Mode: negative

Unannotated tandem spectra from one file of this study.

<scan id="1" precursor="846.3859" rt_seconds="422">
<mass>843.3915 846.3861</mass>
<I>5 100</I>
</scan>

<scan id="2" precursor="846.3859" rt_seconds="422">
<mass>175.0275 175.0764 176.0353 202.0788 244.0979 310.0727 352.1189 353.1265 422.1970 664.2548</mass>
<I>100 8 88 17 11 12 23 76 40 9</I>
</scan>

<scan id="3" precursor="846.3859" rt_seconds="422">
<mass>175.0275 176.0353 352.1191 353.1266 422.1972</mass>
<I>100 83 14 56 18</I>
</scan>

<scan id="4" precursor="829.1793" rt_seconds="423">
<mass>829.1793</mass>
<I>100</I>
</scan>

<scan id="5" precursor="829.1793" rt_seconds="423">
<mass>92.0641 202.0788 279.2329 280.2362 281.2483 282.2517 643.1318 663.1368 768.5526 769.5572 829.1783</mass>
<I>3 13 43 16 46 6 4 5 100 37 44</I>
</scan>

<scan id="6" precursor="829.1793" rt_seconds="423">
<mass>202.0788 279.2329 280.2364 281.2481 282.2520 643.1306 663.1348 768.5522 769.5571 829.1785</mass>
<I>8 48 19 50 6 5 5 100 35 41</I>
</scan>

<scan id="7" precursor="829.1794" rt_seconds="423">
<mass>202.0788 279.2329 281.2484 643.1288 663.1363 768.5536 769.5573 829.1794</mass>
<I>15 27 26 14 14 48 21 100</I>
</scan>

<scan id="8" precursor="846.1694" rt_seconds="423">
<mass>846.1694</mass>
<I>100</I>
</scan>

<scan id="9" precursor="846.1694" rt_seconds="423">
<mass>202.0788 846.1706</mass>
<I>18 100</I>
</scan>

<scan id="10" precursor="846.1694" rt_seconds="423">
<mass>846.1747</mass>
<I>100</I>
</scan>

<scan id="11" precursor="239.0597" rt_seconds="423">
<mass>202.0788 223.0284 239.0594</mass>
<I>11 100 12</I>
</scan>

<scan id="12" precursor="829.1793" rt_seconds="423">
<mass>202.0788 279.2331 280.2366 281.2421 643.1308 663.1368 768.5474 769.5503 829.1794</mass>
<I>22 37 34 14 11 13 84 20 100</I>
</scan>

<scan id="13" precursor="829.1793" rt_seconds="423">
<mass>202.0788 279.2330 280.2363 281.2413 643.1301 663.1369 768.5468 769.5508 829.1791</mass>
<I>18 49 46 21 12 13 100 20 84</I>
</scan>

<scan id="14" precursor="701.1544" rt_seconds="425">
<mass>202.0788 701.1544</mass>
<I>26 100</I>
</scan>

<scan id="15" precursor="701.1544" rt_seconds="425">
<mass>701.1545</mass>
<I>100</I>
</scan>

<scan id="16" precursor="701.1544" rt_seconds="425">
<mass>202.0788 701.1547</mass>
<I>19 100</I>
</scan>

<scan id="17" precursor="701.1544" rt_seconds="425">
<mass>202.0788 701.1540</mass>
<I>21 100</I>
</scan>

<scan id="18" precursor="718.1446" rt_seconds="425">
<mass>718.1447</mass>
<I>100</I>
</scan>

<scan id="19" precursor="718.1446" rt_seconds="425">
<mass>202.0788 718.1447</mass>
<I>60 100</I>
</scan>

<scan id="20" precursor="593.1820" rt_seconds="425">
<mass>202.0788 254.0585 269.0456 524.1115</mass>
<I>12 100 28 94</I>
</scan>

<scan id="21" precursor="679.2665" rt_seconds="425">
<mass>679.2665</mass>
<I>100</I>
</scan>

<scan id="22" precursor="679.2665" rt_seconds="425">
<mass>175.0279 306.1150 334.1097 592.1870</mass>
<I>15 14 14 100</I>
</scan>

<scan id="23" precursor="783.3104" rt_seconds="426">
<mass>782.3137 783.3103</mass>
<I>24 100</I>
</scan>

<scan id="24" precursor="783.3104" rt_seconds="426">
<mass>147.0325 175.0275 176.0323 202.0788 464.1349 465.1391 505.1707 519.1902 520.1940 627.1597 641.1750 653.1731 695.2260 696.2289 697.2320 765.2993 783.3098</mass>
<I>8 91 5 8 4 25 4 5 36 5 4 15 5 100 8 21 20</I>
</scan>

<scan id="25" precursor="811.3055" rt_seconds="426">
<mass>810.3080 811.3053</mass>
<I>25 100</I>
</scan>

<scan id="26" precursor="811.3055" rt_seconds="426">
<mass>147.0328 175.0279 465.1399 520.1951 653.1755 696.2305 697.2338 765.3013</mass>
<I>9 91 24 35 15 100 11 36</I>
</scan>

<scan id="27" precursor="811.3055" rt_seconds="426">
<mass>175.0275 465.1388 520.1938 653.1742 696.2287 697.2321 765.2993</mass>
<I>93 26 37 14 100 11 36</I>
</scan>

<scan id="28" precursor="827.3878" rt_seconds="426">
<mass>91.9336 175.0275 176.0353 190.0507 202.0788 216.0301 336.1246 429.1195 443.1364 456.1469 457.1528 468.1444 468.2185 469.1498 470.1544 498.1927 511.2024 512.2055 513.2096 581.2785 582.2862 601.1599 602.1657 670.2274 671.2370 687.2352 688.2393 689.2437 690.2499 757.3096 758.3187 759.3210 827.3926</mass>
<I>3 7 8 6 14 5 5 4 4 3 3 6 4 7 8 18 8 25 14 4 23 4 5 4 16 4 37 93 4 9 100 8 66</I>
</scan>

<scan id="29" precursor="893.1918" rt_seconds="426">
<mass>893.1918</mass>
<I>100</I>
</scan>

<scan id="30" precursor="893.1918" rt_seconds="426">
<mass>687.1375 707.1432 727.1484 893.1915</mass>
<I>11 14 10 100</I>
</scan>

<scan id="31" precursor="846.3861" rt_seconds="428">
<mass>846.3862</mass>
<I>100</I>
</scan>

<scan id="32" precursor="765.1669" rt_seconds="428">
<mass>85.0196 202.0788 619.1300 745.1615 765.1660</mass>
<I>5 16 5 6 100</I>
</scan>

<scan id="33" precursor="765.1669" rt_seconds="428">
<mass>202.0788 765.1667</mass>
<I>32 100</I>
</scan>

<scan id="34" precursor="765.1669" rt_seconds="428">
<mass>85.0197 202.0788 619.1308 745.1608 765.1666</mass>
<I>5 18 4 5 100</I>
</scan>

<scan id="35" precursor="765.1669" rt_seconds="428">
<mass>202.0788 765.1667</mass>
<I>20 100</I>
</scan>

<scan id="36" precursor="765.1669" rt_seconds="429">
<mass>85.0197 202.0788 619.1293 745.1595 765.1670</mass>
<I>5 9 4 5 100</I>
</scan>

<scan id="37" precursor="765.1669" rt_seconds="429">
<mass>202.0788 765.1652</mass>
<I>18 100</I>
</scan>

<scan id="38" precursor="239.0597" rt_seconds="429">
<mass>202.0788 223.0285</mass>
<I>15 100</I>
</scan>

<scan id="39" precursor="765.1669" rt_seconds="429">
<mass>202.0788 765.1659</mass>
<I>13 100</I>
</scan>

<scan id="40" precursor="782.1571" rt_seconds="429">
<mass>782.1571</mass>
<I>100</I>
</scan>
